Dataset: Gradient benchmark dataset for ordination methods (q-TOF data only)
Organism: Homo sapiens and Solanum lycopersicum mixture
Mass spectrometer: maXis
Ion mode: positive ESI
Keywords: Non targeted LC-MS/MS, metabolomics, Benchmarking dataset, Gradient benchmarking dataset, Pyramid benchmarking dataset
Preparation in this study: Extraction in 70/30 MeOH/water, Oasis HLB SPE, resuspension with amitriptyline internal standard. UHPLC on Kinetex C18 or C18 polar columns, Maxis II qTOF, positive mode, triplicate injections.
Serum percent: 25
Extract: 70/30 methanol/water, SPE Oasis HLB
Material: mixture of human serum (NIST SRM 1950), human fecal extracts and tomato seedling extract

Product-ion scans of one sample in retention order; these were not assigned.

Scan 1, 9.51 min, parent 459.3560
strong, above 30% of base peak: 165.0918
medium, 10-30%: 109.1024 / 166.0947 / 442.3470
weak, below 10%: 110.1058 / 149.0968 / 149.1329 / 161.0946 / 163.1524 / 164.0847 / 177.0916 / 179.0727 / 189.1266 / 191.1058 / 205.1205 / 329.2033 / 443.3438 / 457.3352

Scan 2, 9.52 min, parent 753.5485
strong, above 30% of base peak: 592.4363 / 593.4390
medium, 10-30%: 610.4407
weak, below 10%: 152.0748 / 168.1026 / 177.0343 / 191.1063 / 328.1519 / 329.1559 / 425.3438 / 594.4366 / 608.4356 / 609.4365 / 611.4630 / 626.4486 / 717.5177 / 718.5145 / 751.5256

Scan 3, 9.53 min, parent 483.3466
strong, above 30% of base peak: 319.2621 / 483.3447
medium, 10-30%: 481.3523
weak, below 10%: 105.0725 / 109.0734 / 149.1281 / 153.1238 / 165.0936 / 180.0735 / 191.1365 / 201.1662 / 213.1258 / 239.1756 / 319.1917 / 320.2656 / 321.2702 / 337.2056 / 412.3679

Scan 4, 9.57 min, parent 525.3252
strong, above 30% of base peak: 155.0121 / 164.0843 / 165.0918
medium, 10-30%: 98.9851 / 166.1029 / 184.0691 / 191.1045 / 428.3531 / 429.3669
weak, below 10%: 137.1356 / 201.1389 / 203.1070 / 215.1428 / 271.0871 / 341.3036 / 427.3370 / 436.2789 / 497.3220

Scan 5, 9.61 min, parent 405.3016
strong, above 30% of base peak: 151.0755
medium, 10-30%: 152.0792 / 191.1065
weak, below 10%: 123.0798 / 124.0834 / 137.0618 / 150.0667 / 161.1298 / 165.0920 / 173.0926 / 177.0890 / 188.1091 / 189.0921 / 192.1103 / 202.1244 / 205.1230 / 373.1896 / 386.2794

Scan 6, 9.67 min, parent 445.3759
strong, above 30% of base peak: 165.0904
medium, 10-30%: 149.0948 / 166.0943 / 329.1992
weak, below 10%: 121.1017 / 137.0592 / 137.0957 / 151.0724 / 159.1150 / 161.1320 / 173.1005 / 175.1144 / 177.0890 / 189.0859 / 202.1676 / 311.1872 / 323.1901 / 443.2418

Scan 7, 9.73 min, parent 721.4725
strong, above 30% of base peak: 721.4692
weak, below 10%: 107.0790 / 156.0800 / 162.0199 / 184.0703 / 199.1461 / 239.0935 / 261.1788 / 275.9290 / 287.0298 / 307.2186 / 317.1715 / 341.1760 / 367.2473 / 400.2462 / 522.2657 / 621.9835 / 663.4755

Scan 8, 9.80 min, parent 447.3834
strong, above 30% of base peak: 151.0750 / 165.0913 / 191.1075
medium, 10-30%: 149.0982 / 166.0953 / 177.0919 / 205.1212
weak, below 10%: 135.0829 / 137.0975 / 152.0788 / 161.0952 / 167.0725 / 167.0936 / 189.0915 / 189.1230 / 190.0972 / 203.1065 / 221.1186

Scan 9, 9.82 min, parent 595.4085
strong, above 30% of base peak: 317.1804 / 335.1909
medium, 10-30%: 318.1793
weak, below 10%: 175.1164 / 190.1684 / 207.0365 / 219.0715 / 221.1292 / 285.1404 / 307.2206 / 318.1435 / 336.1889 / 339.2888 / 343.1624 / 358.2088 / 513.9283 / 567.2796 / 593.3820

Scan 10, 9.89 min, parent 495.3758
strong, above 30% of base peak: 285.1747 / 303.1845
medium, 10-30%: 267.1604
weak, below 10%: 123.1166 / 138.0933 / 177.0879 / 184.0537 / 184.0726 / 267.1003 / 285.1263 / 286.1865 / 304.1875 / 305.1815 / 321.1914 / 326.2109 / 441.2205 / 493.3091 / 493.3473

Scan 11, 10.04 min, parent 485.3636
strong, above 30% of base peak: 485.3603
weak, below 10%: 121.0962 / 137.0990 / 139.0768 / 151.0741 / 165.0946 / 166.0946 / 187.0762 / 191.1073 / 206.1147 / 213.0393 / 251.1638 / 301.0560 / 321.2750 / 322.2793 / 445.2417 / 482.3705 / 483.2958

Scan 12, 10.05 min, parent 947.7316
strong, above 30% of base peak: 484.3530 / 485.3599
medium, 10-30%: 486.3638
weak, below 10%: 321.2766 / 487.3669

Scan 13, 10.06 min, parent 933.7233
strong, above 30% of base peak: 485.3618 / 486.3624
medium, 10-30%: 470.3387 / 471.3417 / 484.3557
weak, below 10%: 139.0779 / 165.0931 / 308.2502 / 467.3545 / 469.3333 / 469.3614 / 471.2901 / 472.3449 / 473.3570 / 483.3376 / 486.2983 / 487.3740 / 605.3792

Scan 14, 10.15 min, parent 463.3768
strong, above 30% of base peak: 165.0910 / 205.1231
medium, 10-30%: 149.0949 / 166.0980 / 178.0967 / 203.1092 / 206.1241
weak, below 10%: 133.0995 / 137.0966 / 161.1005 / 164.0838 / 179.1018 / 187.1143 / 190.0959 / 299.0612 / 426.3456 / 444.3551 / 445.3515

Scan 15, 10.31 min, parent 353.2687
strong, above 30% of base peak: 131.0001 / 153.0204 / 157.0150 / 170.9944 / 174.9900 / 185.0115 / 189.0057 / 191.0013 / 199.0273 / 203.0219
medium, 10-30%: 132.9921 / 142.9997 / 171.0301 / 176.9827 / 181.0514 / 184.9900 / 187.0055 / 201.0244

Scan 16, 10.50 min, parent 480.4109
strong, above 30% of base peak: 165.0826 / 480.4048
medium, 10-30%: 85.0293 / 123.1186 / 144.1045 / 151.0992 / 151.1466 / 169.0196 / 220.9227 / 230.1665 / 237.1096 / 249.1223 / 257.0787 / 286.9543 / 319.2582 / 321.2772 / 461.3580 / 477.2587

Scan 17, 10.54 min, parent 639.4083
strong, above 30% of base peak: 639.4008
medium, 10-30%: 547.3384 / 621.3884
weak, below 10%: 134.0702 / 177.0872 / 186.9902 / 244.9962 / 261.1502 / 287.1633 / 311.1901 / 339.2007 / 352.2085 / 485.2991 / 548.3560 / 565.3354 / 622.3873 / 623.4067 / 637.4565

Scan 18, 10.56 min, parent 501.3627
strong, above 30% of base peak: 501.3589
medium, 10-30%: 499.3800
weak, below 10%: 109.1037 / 197.0694 / 209.0491 / 221.0792 / 223.1651 / 235.0949 / 235.1648 / 247.2439 / 260.2114 / 279.1536 / 279.2142 / 298.1360 / 308.9479 / 386.1631 / 483.3185 / 499.3291

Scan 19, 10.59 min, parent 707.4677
strong, above 30% of base peak: 582.3768 / 583.3812 / 707.4674
medium, 10-30%: 584.3862
weak, below 10%: 151.0744 / 165.0927 / 180.1034 / 191.1045 / 277.2023 / 283.1273 / 327.1511 / 349.2618 / 385.2599 / 385.2893 / 403.2829 / 536.5445 / 581.3820 / 583.3210

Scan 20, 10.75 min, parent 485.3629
strong, above 30% of base peak: 321.2756 / 485.3582
medium, 10-30%: 322.2789 / 483.3445
weak, below 10%: 95.0855 / 163.0356 / 167.0514 / 186.0647 / 187.0718 / 209.0918 / 220.9046 / 227.1093 / 243.2323 / 274.9417 / 291.1947 / 323.2870 / 325.1770 / 482.3610

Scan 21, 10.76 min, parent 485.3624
strong, above 30% of base peak: 321.2764 / 485.3583
medium, 10-30%: 322.2810
weak, below 10%: 117.0958 / 165.0500 / 165.0947 / 186.0649 / 187.0712 / 188.0780 / 189.0901 / 192.0544 / 220.9995 / 228.2264 / 323.2864 / 482.3428 / 482.3922 / 483.2853 / 483.3434

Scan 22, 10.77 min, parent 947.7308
strong, above 30% of base peak: 484.3515 / 485.3588
medium, 10-30%: 486.3647
weak, below 10%: 165.0920 / 321.2748 / 483.2619 / 483.3448 / 487.3584

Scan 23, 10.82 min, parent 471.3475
strong, above 30% of base peak: 471.3477
medium, 10-30%: 469.3534
weak, below 10%: 100.0540 / 135.1110 / 145.1035 / 173.0185 / 173.1028 / 181.0916 / 182.9719 / 185.1289 / 235.0816 / 251.1194 / 266.2856 / 283.2113 / 355.8101 / 360.1152 / 378.3264 / 399.3320

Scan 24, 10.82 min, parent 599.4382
strong, above 30% of base peak: 319.1947 / 337.2055
medium, 10-30%: 338.2081
weak, below 10%: 131.0880 / 145.1025 / 157.1019 / 165.0933 / 185.1312 / 197.1298 / 203.1434 / 213.1280 / 221.1537 / 237.1531 / 303.1936 / 320.1989 / 352.2390 / 355.2112 / 360.2208

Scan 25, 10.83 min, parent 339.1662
strong, above 30% of base peak: 140.9864 / 142.9993 / 157.0154 / 170.9948 / 174.9902 / 176.9858 / 185.0098 / 189.0056 / 191.0004 / 337.2039
medium, 10-30%: 130.9989 / 154.9969 / 159.0132 / 161.0116 / 169.0099 / 172.9970 / 177.0191 / 199.0062

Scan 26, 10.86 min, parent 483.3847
strong, above 30% of base peak: 483.3803
medium, 10-30%: 481.3633
weak, below 10%: 109.1015 / 154.0801 / 170.0585 / 173.1346 / 175.1490 / 242.1923 / 253.1974 / 306.1567 / 319.2652 / 321.2758 / 336.8535 / 360.1080 / 367.1380 / 383.2826 / 481.2701 / 481.3108

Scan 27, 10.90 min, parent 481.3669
strong, above 30% of base peak: 481.3657
medium, 10-30%: 451.3565
weak, below 10%: 113.0026 / 135.1180 / 149.0978 / 178.0964 / 178.1287 / 208.8691 / 249.1015 / 259.1620 / 270.8986 / 287.2044 / 317.1753 / 319.2637 / 335.2563 / 452.3568 / 463.3589 / 479.3472

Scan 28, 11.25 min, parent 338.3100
strong, above 30% of base peak: 100.0765 / 169.0001 / 174.9940 / 184.9895 / 185.0149 / 187.1429 / 189.0134 / 199.0264 / 202.0283 / 209.0818 / 220.8772 / 231.0829 / 256.2616 / 294.2794 / 296.1496 / 296.3234 / 302.1409 / 320.2862

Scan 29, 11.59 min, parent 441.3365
strong, above 30% of base peak: 158.0339 / 441.3311
medium, 10-30%: 305.2813
weak, below 10%: 147.1181 / 159.0376 / 160.0498 / 161.0551 / 165.0937 / 191.1084 / 191.1814 / 199.0731 / 200.0623 / 219.1407 / 303.2651 / 306.2865 / 307.2813 / 422.3227 / 425.3081

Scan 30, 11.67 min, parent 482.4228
strong, above 30% of base peak: 85.0280 / 187.0320 / 482.4180
medium, 10-30%: 112.0785 / 113.1000 / 169.0401 / 181.1596 / 197.0442 / 209.1157 / 210.9340 / 217.1967 / 251.1461 / 252.8058 / 282.7957 / 289.1384 / 317.2503 / 335.3280 / 353.2668

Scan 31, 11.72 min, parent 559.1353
strong, above 30% of base peak: 559.1328
weak, below 10%: 139.0612 / 172.9886 / 191.0786 / 205.1170 / 207.0702 / 220.7881 / 224.0670 / 225.0515 / 226.0508 / 227.0348 / 243.1021 / 288.0714 / 300.0016 / 323.2072 / 356.0875 / 359.0669 / 399.0014

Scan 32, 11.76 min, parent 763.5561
strong, above 30% of base peak: 309.2545 / 355.2623 / 373.2752
medium, 10-30%: 184.0739 / 310.2652 / 337.2531 / 338.2564 / 356.2681 / 357.2726 / 374.2801
weak, below 10%: 187.1107 / 187.1449 / 193.1180 / 215.1802 / 245.1475 / 391.2842 / 392.2920 / 761.5452

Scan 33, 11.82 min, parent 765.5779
strong, above 30% of base peak: 309.2567 / 355.2645 / 357.2781 / 373.2747
medium, 10-30%: 109.0966 / 201.1656 / 215.1819 / 221.1546 / 310.2639 / 337.2485 / 338.2576 / 339.2683 / 356.2740 / 358.2853 / 374.2745 / 391.2835 / 729.5286 / 730.5331

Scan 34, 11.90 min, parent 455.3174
strong, above 30% of base peak: 173.0220
medium, 10-30%: 174.0245 / 455.3142
weak, below 10%: 85.0293 / 91.0505 / 121.0667 / 133.0990 / 145.1046 / 165.0933 / 173.1337 / 175.0417 / 181.0837 / 191.0311 / 205.1246 / 209.0767 / 227.1992 / 256.2670 / 305.2837

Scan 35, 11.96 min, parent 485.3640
strong, above 30% of base peak: 485.3589
medium, 10-30%: 482.3647 / 483.3418 / 483.3736
weak, below 10%: 135.1182 / 187.0688 / 202.0632 / 203.0715 / 213.8693 / 251.0876 / 263.1574 / 265.1872 / 279.1668 / 319.2603 / 339.2218 / 341.7096 / 482.4294 / 483.4207

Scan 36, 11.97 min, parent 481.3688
strong, above 30% of base peak: 481.3658
weak, below 10%: 95.0875 / 164.0838 / 167.0230 / 181.0489 / 189.1211 / 193.0476 / 220.8712 / 244.8938 / 250.9306 / 266.9289 / 268.9323 / 292.9279 / 294.9404 / 319.2564 / 339.2227 / 479.2528 / 479.3511

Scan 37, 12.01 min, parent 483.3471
strong, above 30% of base peak: 483.3443
medium, 10-30%: 481.3647
weak, below 10%: 125.0292 / 139.9943 / 162.0726 / 187.9736 / 194.1243 / 211.1410 / 213.0932 / 232.8902 / 237.1086 / 238.1228 / 256.9155 / 300.9445 / 302.9170 / 339.2203 / 365.1611 / 467.3741

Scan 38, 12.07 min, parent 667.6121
strong, above 30% of base peak: 334.3105
medium, 10-30%: 335.3098 / 622.0312
weak, below 10%: 115.0366 / 151.1468 / 177.0590 / 189.0849 / 199.0339 / 209.1495 / 233.2408 / 236.2132 / 246.9919 / 262.2326 / 265.2421 / 336.3095 / 557.9918 / 664.4803 / 665.4902

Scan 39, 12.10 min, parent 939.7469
strong, above 30% of base peak: 481.3679 / 482.3661
medium, 10-30%: 415.3187 / 485.3533
weak, below 10%: 195.0226 / 221.1579 / 265.0592 / 298.8479 / 308.0664 / 327.2273 / 337.1489 / 387.2218 / 420.3789 / 520.1696 / 614.4307 / 615.2466 / 616.4387 / 632.4788

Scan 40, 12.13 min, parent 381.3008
strong, above 30% of base peak: 131.0008 / 174.9912 / 185.0106 / 189.0068 / 199.0291
medium, 10-30%: 132.9969 / 143.0007 / 153.0194 / 157.0152 / 161.0096 / 170.9922 / 176.9857 / 181.0531 / 187.0038 / 191.0025 / 195.0671 / 203.0213 / 205.0156

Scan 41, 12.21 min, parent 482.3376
strong, above 30% of base peak: 227.1049 / 319.2597 / 482.3363
medium, 10-30%: 186.0645 / 187.0741 / 320.2629
weak, below 10%: 123.0783 / 153.9923 / 159.0442 / 165.0887 / 183.0600 / 212.0772 / 228.2353 / 229.9069 / 309.1703 / 397.3137 / 421.2135 / 479.3501

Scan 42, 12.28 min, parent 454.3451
strong, above 30% of base peak: 454.3410
medium, 10-30%: 172.0499 / 305.2812
weak, below 10%: 109.0270 / 146.0579 / 151.0732 / 161.1210 / 173.0574 / 174.0689 / 190.0615 / 200.1506 / 213.0858 / 253.1158 / 283.2603 / 306.2926 / 322.8137 / 354.1806 / 390.7312

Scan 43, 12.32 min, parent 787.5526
strong, above 30% of base peak: 787.5470
medium, 10-30%: 184.0742
weak, below 10%: 122.0356 / 175.1280 / 185.0746 / 357.2791 / 358.2878 / 395.2565 / 396.2619 / 397.2728 / 415.2827 / 416.3066 / 454.3434 / 455.3519 / 524.5025 / 525.5066 / 526.5193 / 771.5683

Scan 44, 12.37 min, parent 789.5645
strong, above 30% of base peak: 184.0746 / 787.5494 / 789.5636
weak, below 10%: 185.0802 / 211.1001 / 376.2385 / 383.3436 / 389.2609 / 395.2607 / 397.2268 / 398.2752 / 415.2783 / 525.5121 / 768.5893 / 773.5731 / 786.5856 / 786.6339 / 787.4579

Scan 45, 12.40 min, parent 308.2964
strong, above 30% of base peak: 308.2973
medium, 10-30%: 218.8683
weak, below 10%: 119.0869 / 121.1000 / 124.0763 / 126.0919 / 147.1144 / 151.1485 / 156.8969 / 159.1198 / 191.1314 / 194.1217 / 199.0262 / 217.8510 / 219.8705 / 250.8103 / 251.1269 / 276.8795

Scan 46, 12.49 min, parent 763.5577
strong, above 30% of base peak: 184.0737 / 355.2640
medium, 10-30%: 309.2554 / 337.2535 / 356.2674 / 357.2754 / 373.2743 / 727.5229
weak, below 10%: 147.1159 / 215.1777 / 245.1540 / 247.1686 / 319.2424 / 338.2591 / 358.2857 / 374.2748 / 464.2871 / 728.5342

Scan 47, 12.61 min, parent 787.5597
strong, above 30% of base peak: 184.0737
medium, 10-30%: 524.5038 / 525.5020
weak, below 10%: 125.0002 / 126.0265 / 149.1009 / 169.0314 / 185.0769 / 201.1626 / 297.2599 / 298.2743 / 312.2894 / 326.3048 / 392.2897 / 413.2735 / 414.2684 / 526.5039 / 673.2932

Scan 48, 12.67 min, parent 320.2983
strong, above 30% of base peak: 320.2958
medium, 10-30%: 95.0527 / 112.0750
weak, below 10%: 81.0361 / 109.0659 / 122.9753 / 124.1128 / 138.0716 / 151.1165 / 168.9035 / 210.1700 / 214.8728 / 222.1868 / 227.0188 / 235.2042 / 251.9064 / 265.0636 / 273.2062

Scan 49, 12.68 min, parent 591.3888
strong, above 30% of base peak: 206.0635 / 307.0760 / 470.3468
medium, 10-30%: 142.9385 / 204.0486 / 308.0773 / 471.3487 / 472.3512
weak, below 10%: 124.0050 / 205.0504 / 206.0171 / 207.0677 / 218.0643 / 250.0612 / 498.3350 / 573.3699 / 574.3667 / 591.3820

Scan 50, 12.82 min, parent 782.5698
strong, above 30% of base peak: 184.0745 / 464.2827
medium, 10-30%: 339.2703 / 370.3079 / 371.3107 / 465.2881 / 524.4952 / 525.5015
weak, below 10%: 211.1516 / 215.1863 / 229.1574 / 273.0535 / 312.2957 / 328.1616 / 340.2794 / 344.1936 / 506.4987 / 779.5579

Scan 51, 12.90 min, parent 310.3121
strong, above 30% of base peak: 310.3112
medium, 10-30%: 219.8706
weak, below 10%: 117.0691 / 123.0791 / 135.0615 / 175.1548 / 200.1301 / 200.8602 / 202.8747 / 203.1059 / 230.7975 / 236.8395 / 236.8738 / 253.0966 / 260.7675

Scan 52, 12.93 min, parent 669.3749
strong, above 30% of base peak: 306.2795
medium, 10-30%: 286.0240 / 307.2835 / 318.0537 / 364.0967
weak, below 10%: 95.0863 / 287.0383 / 288.0240 / 308.2846 / 319.0574 / 320.0552 / 346.0829 / 365.1008 / 366.0885 / 407.1349 / 496.4757 / 497.4663 / 622.0233

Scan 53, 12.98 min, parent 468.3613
strong, above 30% of base peak: 468.3572
medium, 10-30%: 186.0652 / 305.2814
weak, below 10%: 111.0453 / 166.0915 / 187.0758 / 189.0135 / 193.0444 / 201.1632 / 223.0942 / 232.0965 / 242.8377 / 244.1007 / 256.1617 / 291.0802 / 303.0876 / 306.2912 / 333.8022

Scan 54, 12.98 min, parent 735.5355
strong, above 30% of base peak: 592.4374 / 593.4396 / 610.4486 / 611.4490 / 717.5150 / 718.5245 / 735.5300
medium, 10-30%: 165.0857 / 719.5253
weak, below 10%: 151.0732 / 191.1021 / 206.1133 / 328.1568 / 413.3481 / 594.4390 / 599.4980 / 610.3799 / 621.4904

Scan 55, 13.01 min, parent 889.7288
strong, above 30% of base peak: 165.0894 / 427.3574 / 428.3627
medium, 10-30%: 166.0940 / 203.1069 / 203.1420 / 205.1165 / 231.1329 / 468.3530
weak, below 10%: 191.1072 / 276.2032 / 289.2192 / 324.1373 / 345.3003 / 390.1672 / 445.3560 / 469.3674 / 853.6938

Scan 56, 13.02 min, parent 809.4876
strong, above 30% of base peak: 180.1020 / 303.1691
medium, 10-30%: 181.1040 / 285.1238 / 304.1730 / 487.2925 / 489.3131 / 501.3103 / 586.2853 / 666.3931 / 791.4761
weak, below 10%: 184.0725 / 297.1176 / 299.1340 / 461.1941 / 468.3545 / 585.2668 / 667.4044

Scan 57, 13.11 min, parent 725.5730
strong, above 30% of base peak: 725.5677
weak, below 10%: 207.1259 / 234.0791 / 239.1793 / 277.2056 / 278.1549 / 298.1408 / 310.1220 / 351.1924 / 363.2774 / 364.2997 / 379.1819 / 597.4976 / 599.4856 / 665.5680 / 685.5046 / 722.5314 / 723.4654

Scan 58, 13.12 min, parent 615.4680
strong, above 30% of base peak: 329.2403 / 335.2209 / 337.2313 / 613.4249
medium, 10-30%: 135.1207 / 161.0974 / 163.1480 / 169.0499 / 181.0728 / 239.1572 / 259.1996 / 283.0303 / 317.2106 / 321.2332 / 330.2381 / 336.2171 / 483.3358 / 527.4413

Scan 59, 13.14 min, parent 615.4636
strong, above 30% of base peak: 615.4638
medium, 10-30%: 329.2380 / 337.2309 / 613.4516
weak, below 10%: 175.1043 / 199.0210 / 211.1337 / 243.1211 / 267.1116 / 319.2282 / 323.1576 / 330.2423 / 335.2211 / 339.2490 / 483.3437 / 540.0049 / 594.3977 / 597.4493

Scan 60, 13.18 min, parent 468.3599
strong, above 30% of base peak: 468.3567
medium, 10-30%: 186.0652 / 305.2809
weak, below 10%: 154.9897 / 160.0678 / 161.0553 / 165.0248 / 165.0899 / 187.0438 / 187.0687 / 204.0764 / 223.0988 / 227.1023 / 228.0426 / 237.1114 / 283.2555 / 306.2843 / 325.1702

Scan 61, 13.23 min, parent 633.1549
strong, above 30% of base peak: 633.1500
weak, below 10%: 223.0623 / 224.0658 / 225.0420 / 227.0437 / 286.0130 / 287.0057 / 299.0615 / 300.0622 / 301.0580 / 302.0585 / 355.0717 / 356.0722 / 357.0712 / 358.0708 / 359.0558 / 360.0310 / 361.0335

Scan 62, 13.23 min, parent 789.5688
strong, above 30% of base peak: 789.5623
medium, 10-30%: 184.0735
weak, below 10%: 185.0776 / 357.2784 / 358.2813 / 359.2866 / 397.2726 / 398.2781 / 415.2812 / 416.2939 / 433.2956 / 786.6131

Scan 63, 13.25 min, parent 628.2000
strong, above 30% of base peak: 223.0641 / 225.0421 / 285.0105 / 299.0628 / 355.0705
medium, 10-30%: 167.0575 / 224.0669 / 266.9973 / 281.0483 / 286.0066 / 300.0621 / 301.0558 / 356.0726 / 357.0734 / 359.0264 / 371.1063 / 373.0779 / 625.0390

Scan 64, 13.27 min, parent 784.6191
strong, above 30% of base peak: 184.0733 / 357.2780 / 358.2837
weak, below 10%: 161.1325 / 175.1449 / 181.1177 / 185.0776 / 189.1652 / 195.1374 / 217.1955 / 221.1548 / 247.1712 / 275.2017 / 339.2654 / 340.2679 / 355.2544 / 713.5471 / 731.5624

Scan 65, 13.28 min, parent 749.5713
strong, above 30% of base peak: 357.2784
medium, 10-30%: 275.1972 / 358.2794
weak, below 10%: 104.8751 / 135.1156 / 177.1684 / 184.0740 / 185.0736 / 201.1497 / 218.1926 / 235.1710 / 247.1707 / 249.1794 / 311.2726 / 337.2513 / 342.2825 / 355.2646 / 689.5467

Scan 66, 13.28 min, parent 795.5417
strong, above 30% of base peak: 357.2814 / 538.5183
medium, 10-30%: 184.0726 / 312.2802 / 358.2799 / 539.5221 / 791.5876 / 792.5763 / 793.5804
weak, below 10%: 165.0882 / 218.1293 / 249.1146 / 252.2653 / 349.1880 / 352.1798 / 387.3355 / 416.1992 / 539.4780

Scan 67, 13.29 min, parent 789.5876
strong, above 30% of base peak: 184.0735
medium, 10-30%: 397.2730 / 415.2809 / 787.5543
weak, below 10%: 123.0774 / 157.1057 / 184.0304 / 185.0807 / 186.0844 / 187.1441 / 341.1595 / 345.1775 / 357.2781 / 358.2780 / 398.2765 / 416.2767 / 486.2981 / 729.4987

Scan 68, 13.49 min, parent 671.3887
strong, above 30% of base peak: 184.0745 / 306.2796
medium, 10-30%: 307.2822 / 639.3624
weak, below 10%: 179.1093 / 187.1435 / 195.0025 / 231.1829 / 277.1927 / 286.0253 / 288.0453 / 302.0656 / 316.0723 / 334.0853 / 335.0849 / 546.3985 / 640.3948 / 641.3479

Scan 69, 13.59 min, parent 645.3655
strong, above 30% of base peak: 282.2791
medium, 10-30%: 283.2842 / 286.0250 / 318.0577 / 364.0957
weak, below 10%: 97.1005 / 264.2589 / 285.7935 / 288.0326 / 319.0688 / 320.0511 / 337.2604 / 346.0877 / 347.0887 / 355.2639 / 642.4788 / 643.4839 / 645.3657

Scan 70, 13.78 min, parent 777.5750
strong, above 30% of base peak: 777.5698
medium, 10-30%: 175.1326 / 184.0728 / 342.2747
weak, below 10%: 95.0793 / 123.0393 / 149.0182 / 161.1353 / 167.0562 / 176.0998 / 201.1357 / 264.8386 / 299.0251 / 313.2821 / 355.0711 / 356.0731 / 357.2833 / 359.0352

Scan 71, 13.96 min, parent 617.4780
strong, above 30% of base peak: 477.9921 / 540.0106 / 558.0162 / 617.4800
medium, 10-30%: 159.1222 / 191.9710 / 245.9316 / 274.9346 / 289.9456 / 331.9601 / 335.2238 / 339.2533 / 393.9777 / 413.9795 / 415.9704 / 456.0011 / 457.9854 / 475.9951

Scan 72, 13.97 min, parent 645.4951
strong, above 30% of base peak: 645.4931
weak, below 10%: 128.0574 / 151.1136 / 173.1336 / 187.0889 / 191.1055 / 193.1266 / 239.1981 / 245.8546 / 252.2017 / 254.2415 / 275.2010 / 294.2559 / 325.1619 / 327.2295 / 508.5058 / 514.4429 / 643.5202

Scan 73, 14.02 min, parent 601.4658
strong, above 30% of base peak: 601.4617
medium, 10-30%: 558.0287 / 599.4590
weak, below 10%: 134.1003 / 159.1095 / 161.1332 / 181.0807 / 200.1664 / 203.1114 / 213.0420 / 234.1782 / 244.2375 / 265.1995 / 279.2025 / 334.2496 / 352.2492 / 405.3403 / 506.1301

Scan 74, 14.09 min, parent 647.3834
strong, above 30% of base peak: 282.2798
medium, 10-30%: 283.2794 / 357.2806 / 508.4989
weak, below 10%: 125.0916 / 138.0490 / 203.1870 / 211.1498 / 259.0143 / 288.0414 / 316.0778 / 334.0935 / 366.1149 / 615.3505 / 616.3470 / 617.3632 / 631.5117 / 645.4616
